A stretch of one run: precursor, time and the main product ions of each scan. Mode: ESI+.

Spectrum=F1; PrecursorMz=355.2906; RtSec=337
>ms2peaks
337.274:12
323.169:4
311.162:7
301.272:4
293.711:4
281.157:4
264.235:5
263.235:8
246.243:4
245.229:6
242.043:4
221.156:5
191.107:100
179.179:4
175.146:7
163.140:4
161.094:18
141.115:4
135.080:13
127.112:4
123.118:5
118.079:4
117.070:5
109.100:4
107.085:4
107.048:8
105.068:4
95.088:5
END

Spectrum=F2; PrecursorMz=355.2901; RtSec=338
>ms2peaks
355.286:19
353.222:6
337.274:14
337.229:4
331.304:4
323.159:7
311.226:4
311.164:6
294.263:4
281.158:7
263.234:15
261.222:4
253.173:4
222.008:4
221.159:4
193.074:4
192.108:10
191.107:100
161.982:3
161.096:16
155.153:3
147.114:6
135.117:3
135.083:14
128.072:4
127.107:4
107.048:6
102.092:5
END

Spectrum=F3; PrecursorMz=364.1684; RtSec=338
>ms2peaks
341.135:53
331.260:56
328.300:59
327.256:50
323.164:44
311.236:68
253.227:59
211.095:74
208.071:56
204.983:59
193.147:62
172.943:59
163.072:100
END

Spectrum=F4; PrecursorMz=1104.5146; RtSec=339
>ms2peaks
1101.546:64
1100.519:60
1099.541:52
925.099:76
671.358:80
671.274:68
627.608:76
526.184:80
523.297:84
489.056:100
363.183:100
343.143:80
183.112:84
173.001:84
155.072:92
END

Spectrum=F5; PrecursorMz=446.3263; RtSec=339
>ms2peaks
444.282:69
439.718:72
426.260:76
411.271:55
391.392:76
381.309:72
363.157:83
357.093:66
355.704:100
327.146:72
290.863:69
288.285:83
255.895:66
226.935:69
187.146:79
143.094:83
END

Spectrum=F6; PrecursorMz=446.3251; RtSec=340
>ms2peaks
415.262:88
415.221:77
409.259:85
374.130:73
326.221:73
307.132:73
293.840:81
272.884:81
247.089:85
245.031:92
229.940:88
177.165:100
135.080:81
119.020:96
113.963:73
END

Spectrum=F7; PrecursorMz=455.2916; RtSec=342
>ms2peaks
453.312:17
438.276:24
436.331:27
429.192:29
421.296:18
418.676:33
337.196:26
322.055:26
299.198:27
291.236:38
285.279:32
279.196:40
267.163:26
266.110:100
263.175:24
242.990:24
227.160:35
157.100:31
152.077:32
141.112:29
123.078:27
121.105:29
END

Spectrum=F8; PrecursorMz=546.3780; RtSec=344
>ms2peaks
509.477:73
503.324:77
487.325:62
442.051:77
425.161:88
399.357:81
365.216:85
337.103:81
321.177:77
294.086:81
287.158:73
280.225:81
264.082:73
249.140:88
225.112:73
209.114:96
157.103:100
127.073:77
END

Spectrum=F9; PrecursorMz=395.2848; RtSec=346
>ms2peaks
393.259:3
393.217:3
378.856:4
364.825:3
363.941:3
356.139:3
339.253:2
296.293:100
284.094:3
278.140:3
277.054:3
262.172:3
247.204:3
237.226:3
210.043:3
175.149:3
END

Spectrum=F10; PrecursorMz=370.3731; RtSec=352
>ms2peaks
368.147:66
353.234:54
341.227:74
335.176:60
300.920:54
268.261:100
205.199:57
201.161:54
194.104:66
165.094:60
161.136:69
148.129:63
131.092:74
123.016:60
103.052:66
END

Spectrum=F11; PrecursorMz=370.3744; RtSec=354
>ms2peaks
368.145:47
313.200:34
313.051:50
311.058:47
295.053:47
293.149:33
285.144:38
280.237:33
269.259:31
268.262:33
253.015:34
235.002:38
179.139:38
164.994:34
163.075:66
160.107:45
114.099:47
113.086:43
105.032:100
END

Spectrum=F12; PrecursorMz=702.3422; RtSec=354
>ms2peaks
531.749:1
367.271:1
365.832:1
365.135:100
360.344:2
360.182:2
345.154:2
344.158:4
343.152:13
309.219:1
307.254:1
178.995:1
176.097:1
168.106:1
165.081:1
164.078:4
163.074:28
115.114:1
105.033:18
END

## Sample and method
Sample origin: Homo sapiens
MS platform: maXis
Preparation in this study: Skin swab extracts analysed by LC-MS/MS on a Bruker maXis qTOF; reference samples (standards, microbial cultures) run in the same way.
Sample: material: skin swab
Title: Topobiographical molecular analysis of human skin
